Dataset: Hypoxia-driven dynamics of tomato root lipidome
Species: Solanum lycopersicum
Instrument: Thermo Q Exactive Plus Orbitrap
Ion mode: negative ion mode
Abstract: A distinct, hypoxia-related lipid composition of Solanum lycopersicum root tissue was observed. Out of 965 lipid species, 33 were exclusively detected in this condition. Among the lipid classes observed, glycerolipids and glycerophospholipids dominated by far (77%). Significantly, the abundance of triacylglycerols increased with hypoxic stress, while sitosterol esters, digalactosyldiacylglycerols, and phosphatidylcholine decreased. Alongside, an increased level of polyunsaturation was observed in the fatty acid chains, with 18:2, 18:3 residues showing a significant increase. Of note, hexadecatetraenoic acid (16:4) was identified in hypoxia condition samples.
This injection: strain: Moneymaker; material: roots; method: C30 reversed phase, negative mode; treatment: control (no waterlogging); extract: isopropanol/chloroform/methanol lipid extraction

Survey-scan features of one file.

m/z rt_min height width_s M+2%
562.315 1.59 3.9e5 23 -
271.064 1.59 2.3e5 17 -
144.865 1.63 9.1e4 31 -
112.945 1.63 8.2e4 14 -
292.203 1.63 7.4e4 20 -
249.149 1.65 1.0e5 19 -
295.228 1.65 9.0e4 26 -
325.184 1.65 5.5e5 35 -
117.918 1.65 4.5e5 3 -
474.262 1.65 4.3e5 20 -
146.926 1.65 2.0e5 270 -
117.924 1.65 1.6e5 127 -
160.934 1.65 1.4e5 122 -
115.915 1.68 9.6e4 10 -
291.200 1.69 4.1e5 23 -
102.930 1.69 1.1e5 41 -
128.927 1.69 6.1e4 18 -
117.918 1.70 4.4e5 3 -
101.923 1.70 1.3e5 153 -
415.318 1.70 9.4e4 23 -
101.940 1.72 2.5e5 36 -
312.172 1.72 1.2e5 19 -
233.154 1.74 5.0e5 23 -
131.914 1.74 4.5e5 15 -
100.924 1.74 4.5e5 19 -
101.932 1.74 4.2e5 74 -
114.933 1.74 4.2e5 114 -
160.973 1.74 3.0e5 25 -
130.928 1.74 2.8e5 25 -
190.927 1.74 2.0e5 161 -
351.090 1.74 1.2e5 19 -
112.980 1.74 8.7e4 12 -
158.967 1.74 7.3e4 14 -
146.938 1.74 6.4e4 100 -
158.909 1.74 6.1e4 13 -
117.918 1.75 4.6e5 9 -
196.921 1.75 1.1e5 318 -
158.981 1.75 7.0e4 23 -
115.959 1.77 9.2e4 10 -
144.978 1.77 7.5e4 5 -
113.023 1.78 1.3e5 16 -
115.915 1.78 1.2e5 10 -
144.917 1.78 1.1e5 15 -
112.980 1.78 8.9e4 11 -
118.925 1.79 4.6e5 6 -
118.931 1.79 8.1e4 43 -
297.171 1.79 7.5e4 20 -
116.924 1.79 7.4e4 27 -
291.160 1.79 6.9e4 25 -
221.154 1.80 3.7e5 18 -
100.924 1.82 4.3e5 5 -
146.921 1.82 3.9e5 175 -
134.920 1.82 1.8e5 48 -
115.915 1.82 1.1e5 14 -
158.968 1.82 6.8e4 14 -
144.979 1.83 9.6e4 28 -
128.927 1.83 6.5e4 19 -
145.086 1.83 6.1e4 14 -
421.226 1.86 8.3e4 17 -
117.918 1.90 3.8e5 12 -
100.924 1.90 3.5e5 4 -
148.938 1.90 7.9e4 56 -
507.272 1.90 7.0e4 19 -
101.940 1.91 2.6e5 13 -
191.919 1.96 8.0e4 110 -
100.924 1.97 3.7e5 6 -
131.914 1.97 3.7e5 6 -
269.212 1.97 6.5e4 14 -
112.945 1.98 7.0e4 8 -
112.981 1.98 6.3e4 7 -
112.980 2.00 6.8e4 9 -
187.926 2.02 1.2e5 209 -
293.212 2.02 1.0e5 24 -
115.959 2.02 7.7e4 6 -
526.315 2.06 2.1e5 27 -
305.216 2.06 1.9e5 33 -
117.935 2.07 4.7e5 9 -
326.188 2.07 9.9e4 35 -
117.918 2.10 4.1e5 5 -
100.924 2.10 4.0e5 5 -
131.914 2.10 3.5e5 5 -
438.262 2.10 2.3e5 21 -
115.915 2.10 9.9e4 21 -
144.916 2.10 9.7e4 11 -
174.925 2.10 9.1e4 90 -
287.903 2.10 8.9e4 92 -
117.018 2.11 6.7e4 89 -
100.924 2.14 3.5e5 2 -
115.880 2.14 8.6e4 12 -
131.914 2.17 3.9e5 3 -
101.940 2.17 2.8e5 120 -
190.920 2.17 2.8e5 218 -
250.145 2.17 1.8e5 21 -
146.930 2.17 1.1e5 186 -
144.917 2.17 9.5e4 16 -
115.915 2.17 8.8e4 13 -
100.924 2.19 4.1e5 6 -
571.289 2.19 3.0e5 18 -
121.028 2.19 1.6e5 30 -
113.023 2.19 9.5e4 5 -
201.858 2.19 8.6e4 45 -
117.918 2.20 3.9e5 9 -
163.896 2.20 1.2e5 102 -
115.960 2.20 9.7e4 11 -
131.914 2.23 4.3e5 7 -
418.876 2.25 6.4e4 28 -
116.923 2.26 6.1e4 10 -
144.978 2.28 9.6e4 19 -
115.915 2.29 9.6e4 11 -
293.870 2.31 6.4e4 36 -
131.914 2.32 3.6e5 9 -
383.186 2.32 2.3e5 30 -
244.848 2.32 6.5e4 28 -
100.924 2.33 3.8e5 12 -
117.918 2.33 3.5e5 3 -
144.917 2.33 9.3e4 15 -
144.980 2.33 7.1e4 5 -
115.961 2.33 6.6e4 5 -
146.922 2.34 1.4e5 5 -
115.878 2.36 7.7e4 8 -
144.865 2.36 7.7e4 13 -
117.918 2.38 3.2e5 2 -
144.928 2.38 9.7e4 16 -
376.270 2.38 6.9e4 24 -
144.916 2.40 9.8e4 18 -
115.915 2.40 9.5e4 14 -
112.980 2.40 5.8e4 8 -
146.922 2.42 1.5e5 9 -
113.023 2.42 8.1e4 4 -
147.920 2.43 1.5e5 175 -
115.959 2.43 8.2e4 11 -
144.978 2.43 7.9e4 11 -
131.914 2.49 3.3e5 3 -
319.231 2.49 7.8e4 15 -
483.273 2.51 1.6e5 32 -
443.349 2.51 7.1e4 8 -
118.931 2.51 6.1e4 19 -
115.879 2.54 8.6e4 8 -
112.946 2.54 6.6e4 8 -
193.930 2.54 5.9e4 14 -
339.200 2.55 3.3e5 37 -
337.205 2.55 1.6e5 13 -
144.979 2.57 7.0e4 8 -
117.935 2.58 4.8e5 12 -
100.924 2.58 3.9e5 8 -
131.914 2.58 3.4e5 3 -
328.098 2.58 5.9e4 11 -
144.917 2.61 9.5e4 23 -
344.093 2.62 2.6e5 19 -
146.922 2.62 1.7e5 8 -
585.304 2.62 1.4e5 20 -
299.095 2.62 1.1e5 18 -
115.915 2.62 1.0e5 11 -
115.879 2.62 9.2e4 10 -
112.980 2.62 7.6e4 14 -
112.945 2.63 7.5e4 15 -
144.867 2.63 7.4e4 5 -
117.918 2.64 3.7e5 6 -
226.978 2.64 1.8e5 48 -
566.346 2.69 1.4e5 29 -
241.913 2.69 1.3e5 63 -
112.980 2.69 6.3e4 5 -
115.915 2.70 9.3e4 10 -
115.960 2.70 7.5e4 3 -
148.938 2.70 6.8e4 20 -
100.924 2.74 3.4e5 3 -
134.920 2.74 1.4e5 115 -
144.917 2.76 9.3e4 12 -
115.878 2.76 7.9e4 12 -
100.924 2.78 3.8e5 3 -
131.914 2.78 3.6e5 4 -
130.928 2.78 2.3e5 8 -
171.946 2.78 1.0e5 80 -
113.023 2.80 9.4e4 11 -
144.867 2.82 8.2e4 4 -
144.980 2.82 7.5e4 12 -
115.960 2.82 7.5e4 5 -
117.935 2.83 4.8e5 15 -
117.918 2.83 3.8e5 4 -
144.928 2.83 9.8e4 35 -
115.879 2.83 9.0e4 6 -
115.915 2.83 8.5e4 12 -
101.932 2.86 3.6e5 59 -
113.987 2.86 2.3e5 101 -
381.232 2.86 1.1e5 11 -
144.916 2.86 8.8e4 9 -
144.865 2.86 8.7e4 17 -
112.945 2.86 6.5e4 15 -
144.978 2.88 7.6e4 6 -
100.924 2.90 3.9e5 9 -
144.917 2.90 9.8e4 8 -
115.915 2.90 9.4e4 12 -
112.980 2.90 7.1e4 22 -
193.930 2.90 6.1e4 21 -
144.917 2.94 9.8e4 7 -
115.878 2.94 8.9e4 15 -
118.931 2.94 6.6e4 56 -
572.384 2.94 1.3e5 21 -
575.396 2.94 1.0e5 27 -
497.288 2.94 8.9e4 15 -
112.981 2.96 6.9e4 15 -
444.124 2.97 1.2e5 17 -
100.924 2.98 4.0e5 5 -
131.914 2.98 4.0e5 23 -
117.918 2.98 3.7e5 2 -
112.980 2.98 6.6e4 8 -
117.935 2.99 4.8e5 3 -
115.915 2.99 9.2e4 18 -
144.916 2.99 9.1e4 17 -
144.980 2.99 9.0e4 5 -
115.961 2.99 6.6e4 5 -
148.938 3.00 7.1e4 5 -
117.935 3.04 4.7e5 18 -
115.959 3.04 8.8e4 4 -
144.978 3.04 7.8e4 4 -
478.294 3.04 7.8e4 25 -
473.282 3.05 8.3e4 13 -
130.928 3.07 2.3e5 34 -
425.258 3.09 9.5e4 7 -
484.331 3.10 2.6e5 11 -
321.210 3.11 5.5e5 11 5
117.918 3.11 3.5e5 3 -
295.228 3.11 3.4e5 11 -
259.900 3.11 2.1e5 333 -
144.928 3.11 9.6e4 31 -
301.904 3.11 9.2e4 81 -
821.417 3.12 1.6e5 14 -
115.960 3.12 8.3e4 15 -
144.980 3.12 8.1e4 15 -
417.876 3.14 1.8e5 97 -
304.898 3.15 1.9e5 115 -
113.023 3.15 8.2e4 14 -
524.299 3.16 1.2e5 10 -
199.850 3.18 5.6e5 171 -
213.918 3.18 1.4e5 51 -
580.362 3.19 7.7e4 12 -
117.918 3.20 3.7e5 11 -
121.028 3.20 1.4e5 90 -
557.358 3.20 1.1e5 15 -
115.879 3.20 8.9e4 20 -
341.857 3.21 1.6e5 13 -
342.855 3.21 1.6e5 97 -
200.851 3.21 1.4e5 108 -
219.186 3.21 1.1e5 17 -
718.430 3.21 1.1e5 15 12
340.859 3.21 8.2e4 10 -
261.914 3.21 7.4e4 15 -
219.278 3.21 6.9e4 14 -
343.852 3.21 6.5e4 8 -
148.918 3.23 1.3e5 293 -
100.924 3.24 3.7e5 36 -
131.914 3.24 3.5e5 6 -
146.922 3.24 1.9e5 33 -
244.848 3.24 8.9e4 94 -
115.915 3.24 8.3e4 10 -
144.916 3.24 8.1e4 7 -
556.352 3.24 7.9e4 10 -
151.988 3.24 7.4e4 213 -
409.236 3.24 6.7e4 22 -
145.086 3.24 6.1e4 93 -
266.184 3.26 1.6e5 16 -
148.938 3.26 6.2e4 6 -
179.891 3.28 1.1e5 103 -
144.866 3.28 8.3e4 20 -
115.915 3.28 7.9e4 7 -
371.886 3.28 6.9e4 33 -
197.856 3.28 6.8e4 91 -
115.915 3.35 8.6e4 10 -
144.916 3.35 8.4e4 8 -
144.917 3.35 6.8e4 3 -
113.023 3.36 7.7e4 7 -
257.908 3.37 4.2e5 109 -
117.918 3.37 3.4e5 4 -
119.923 3.37 8.4e4 174 -
293.870 3.37 7.8e4 94 -
215.845 3.40 6.0e4 60 -
117.935 3.41 4.6e5 15 -
148.938 3.41 7.2e4 41 -
130.928 3.45 2.0e5 3 -
115.915 3.46 9.1e4 8 -
117.918 3.48 3.2e5 3 -
113.023 3.48 7.4e4 4 -
115.960 3.49 7.6e4 13 -
144.980 3.49 7.4e4 11 -
117.918 3.53 3.5e5 3 -
131.914 3.53 3.3e5 5 -
144.916 3.53 9.3e4 10 -
130.928 3.56 1.9e5 10 -
115.915 3.57 8.9e4 13 -
176.912 3.57 5.9e4 2 -
200.858 3.62 4.1e5 331 -
101.932 3.62 3.1e5 20 -
144.928 3.62 8.9e4 13 -
117.935 3.63 4.5e5 5 -
144.917 3.63 8.5e4 15 -
115.879 3.63 8.1e4 9 -
835.433 3.66 1.5e5 15 19
144.978 3.66 7.6e4 7 -
256.906 3.67 1.1e5 334 -
115.959 3.67 7.5e4 8 -
113.023 3.67 7.3e4 2 -
117.935 3.70 4.7e5 5 -
101.932 3.70 3.6e5 14 -
114.933 3.70 3.2e5 93 -
130.928 3.70 2.2e5 10 -
115.915 3.70 9.3e4 16 -
144.916 3.70 8.5e4 11 -
144.865 3.70 8.3e4 8 -
112.945 3.70 6.1e4 8 -
131.914 3.71 3.5e5 10 -
117.918 3.73 3.7e5 19 -
113.023 3.73 8.6e4 3 -
144.917 3.73 7.5e4 6 -
115.915 3.78 7.6e4 9 -
377.142 3.79 6.0e4 20 -
113.023 3.80 7.2e4 5 -
100.924 3.82 3.7e5 3 -
422.140 3.82 1.5e5 22 -
144.916 3.85 8.8e4 8 -
115.915 3.85 8.1e4 7 -
272.231 3.85 6.6e4 19 -
131.914 3.86 3.1e5 6 -
112.980 3.86 6.1e4 8 -
117.935 3.86 4.7e5 4 -
145.049 3.86 1.8e5 148 -
271.228 3.87 3.7e5 24 -
201.858 3.87 1.0e5 178 -
115.959 3.88 7.0e4 3 -
144.978 3.88 6.9e4 4 -
100.924 3.91 3.6e5 5 -
130.928 3.91 2.1e5 18 -
115.915 3.91 8.6e4 7 -
117.935 3.92 5.1e5 7 -
117.918 3.92 3.6e5 5 -
144.866 3.92 8.2e4 12 -
193.930 3.94 6.7e4 61 -
131.914 3.96 3.2e5 7 -
144.917 3.98 7.7e4 6 -
115.915 3.99 8.6e4 13 -
144.916 3.99 8.6e4 13 -
115.960 4.01 8.0e4 9 -
113.023 4.01 8.0e4 11 -
144.979 4.01 7.2e4 5 -
113.925 4.02 5.6e5 6 -
117.918 4.02 3.6e5 5 -
100.924 4.02 3.2e5 9 -
737.396 4.02 9.5e4 11 -
148.938 4.02 6.2e4 6 -
471.380 4.03 8.3e4 10 -
131.914 4.05 3.2e5 7 -
101.923 4.05 1.0e5 20 -
144.928 4.05 8.9e4 42 -
112.988 4.06 6.2e4 49 -
115.960 4.07 6.8e4 5 -
113.925 4.10 5.2e5 11 -
144.916 4.10 7.3e4 7 -
372.124 4.12 1.9e5 22 -
131.914 4.13 2.8e5 3 -
327.127 4.13 8.1e4 13 -
117.918 4.17 3.1e5 2 -
117.935 4.18 4.4e5 6 -
115.960 4.20 7.3e4 10 -
144.979 4.20 7.1e4 15 -
146.922 4.20 1.2e5 3 -
100.924 4.22 3.1e5 4 -
113.023 4.25 7.3e4 3 -
144.866 4.26 7.1e4 6 -
115.879 4.27 7.8e4 12 -
100.924 4.28 3.1e5 9 -
130.928 4.28 2.0e5 27 -
568.362 4.28 1.4e5 12 -
115.915 4.28 7.7e4 12 -
119.923 4.28 7.2e4 22 -
144.917 4.28 8.1e4 12 -
144.916 4.33 7.1e4 9 -
131.914 4.36 2.5e5 2 -
113.987 4.38 1.5e5 5 -
117.935 4.38 4.7e5 6 -
117.918 4.38 3.2e5 12 -
134.920 4.38 1.2e5 17 -
115.915 4.38 7.7e4 19 -
115.878 4.38 7.2e4 8 -
131.914 4.39 2.8e5 3 -
101.940 4.39 2.1e5 35 -
147.920 4.40 1.2e5 248 -
144.916 4.40 7.3e4 12 -
100.924 4.44 2.9e5 4 -
117.935 4.46 4.2e5 2 -
131.914 4.47 3.0e5 4 -
113.023 4.47 8.1e4 4 -
115.959 4.47 7.0e4 15 -
112.981 4.49 6.0e4 5 -
100.924 4.50 3.1e5 4 -
117.918 4.50 3.1e5 7 -
144.917 4.50 7.4e4 9 -
480.309 4.52 1.7e5 10 -
481.313 4.54 5.8e4 7 -
117.918 4.55 3.7e5 2 -
117.935 4.56 5.2e5 7 -
144.928 4.56 9.0e4 20 -
